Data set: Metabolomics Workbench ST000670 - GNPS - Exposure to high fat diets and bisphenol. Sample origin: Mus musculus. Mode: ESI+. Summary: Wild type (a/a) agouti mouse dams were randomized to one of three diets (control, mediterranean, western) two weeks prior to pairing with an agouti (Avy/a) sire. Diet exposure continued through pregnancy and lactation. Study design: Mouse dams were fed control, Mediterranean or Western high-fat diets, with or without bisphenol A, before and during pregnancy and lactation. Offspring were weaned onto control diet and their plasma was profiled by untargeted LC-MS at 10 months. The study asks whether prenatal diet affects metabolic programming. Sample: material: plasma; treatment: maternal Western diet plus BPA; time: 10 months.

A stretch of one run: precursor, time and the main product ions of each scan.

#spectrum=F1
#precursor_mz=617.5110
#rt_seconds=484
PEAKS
236.2393 | 5
237.2416 | 2
264.2695 | 12
265.2689 | 4
282.2791 | 2
313.2758 | 2
369.3481 | 11
370.3520 | 3
370.3670 | 3
546.5623 | 3
558.4770 | 1
559.5594 | 1
576.5678 | 21
577.5725 | 12
577.6050 | 1
594.5825 | 5
595.5988 | 2
617.5110 | 100
$$$$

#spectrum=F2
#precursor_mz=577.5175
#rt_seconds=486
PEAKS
121.1028 | 4
143.0164 | 24
149.0230 | 55
161.0276 | 3
167.0336 | 11
181.0488 | 5
209.0783 | 15
279.1602 | 9
329.2121 | 36
369.3549 | 33
391.2874 | 74
515.4109 | 100
532.4186 | 3
532.4385 | 22
577.5137 | 57
$$$$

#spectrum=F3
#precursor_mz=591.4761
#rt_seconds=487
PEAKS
149.0224 | 10
161.1285 | 9
191.0728 | 14
223.1319 | 7
279.1653 | 24
329.2138 | 45
369.3517 | 81
391.2760 | 50
515.3955 | 9
515.4181 | 16
532.3796 | 7
532.4490 | 16
577.3752 | 15
577.4749 | 30
577.5157 | 100
577.5651 | 19
577.5787 | 19
591.4722 | 42
$$$$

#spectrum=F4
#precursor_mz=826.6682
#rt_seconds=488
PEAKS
184.0729 | 24
669.6077 | 6
751.5349 | 2
786.5955 | 5
792.6680 | 2
810.6000 | 100
826.6656 | 57
$$$$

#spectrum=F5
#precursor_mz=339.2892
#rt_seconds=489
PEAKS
83.0884 | 6
149.0244 | 64
173.0549 | 9
177.0003 | 9
177.0091 | 26
177.0339 | 6
177.0420 | 17
195.0161 | 45
195.0555 | 28
205.0982 | 19
209.0860 | 13
219.0563 | 99
219.0825 | 11
237.0608 | 20
237.1031 | 7
279.0934 | 100
279.1491 | 18
339.2935 | 73
$$$$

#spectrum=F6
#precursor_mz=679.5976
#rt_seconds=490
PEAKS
59.0624 | 14
250.2519 | 4
262.2520 | 29
264.2673 | 13
280.2640 | 4
383.3307 | 6
603.5382 | 16
603.5886 | 16
610.5952 | 17
621.5889 | 3
628.6003 | 100
646.5193 | 5
646.5516 | 5
646.6073 | 24
646.6390 | 5
659.5070 | 45
679.5934 | 43
$$$$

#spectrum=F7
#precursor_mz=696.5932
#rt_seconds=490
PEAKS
239.0941 | 6
299.0699 | 5
355.0706 | 15
359.0265 | 20
369.3487 | 17
418.9966 | 7
429.0868 | 33
581.5379 | 7
610.5921 | 7
628.6002 | 24
661.5690 | 6
679.5302 | 4
679.5931 | 16
679.6381 | 8
684.2054 | 100
684.5731 | 13
685.3417 | 4
696.5947 | 38
$$$$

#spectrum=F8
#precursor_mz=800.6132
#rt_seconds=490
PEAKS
184.0725 | 100
264.2674 | 9
265.2720 | 14
359.0271 | 6
369.3503 | 17
429.0936 | 7
581.5431 | 11
600.6089 | 6
602.6130 | 8
618.6127 | 7
619.6176 | 5
620.6184 | 27
628.6047 | 8
684.2077 | 39
696.5884 | 31
696.6460 | 5
782.6806 | 71
798.1086 | 4
$$$$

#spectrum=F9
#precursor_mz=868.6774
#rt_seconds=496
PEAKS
184.0725 | 16
669.5421 | 5
810.5986 | 6
852.5726 | 1
852.6798 | 49
868.6744 | 100
$$$$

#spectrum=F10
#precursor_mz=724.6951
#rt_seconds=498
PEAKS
59.0616 | 10
354.2054 | 3
356.2153 | 2
369.3482 | 8
648.6342 | 11
656.1787 | 5
657.1824 | 3
663.5667 | 4
666.6465 | 11
680.6656 | 6
688.5225 | 2
688.6193 | 100
698.4557 | 2
698.5562 | 12
698.6063 | 5
698.6265 | 6
698.6721 | 31
724.6898 | 52
$$$$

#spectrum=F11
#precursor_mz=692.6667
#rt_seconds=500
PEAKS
59.0633 | 7
250.2532 | 28
262.2525 | 3
264.2689 | 7
268.2647 | 3
401.3513 | 3
598.5907 | 8
616.6023 | 100
617.4200 | 3
630.4788 | 4
630.5800 | 11
632.1700 | 4
634.5126 | 29
634.6083 | 23
657.5715 | 3
674.6422 | 3
675.5892 | 4
692.6655 | 52
$$$$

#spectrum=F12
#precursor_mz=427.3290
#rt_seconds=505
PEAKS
149.0241 | 11
149.0371 | 2
167.0331 | 2
189.0148 | 2
209.0849 | 3
301.1444 | 3
383.3361 | 4
391.2865 | 21
410.2770 | 3
413.2683 | 100
$$$$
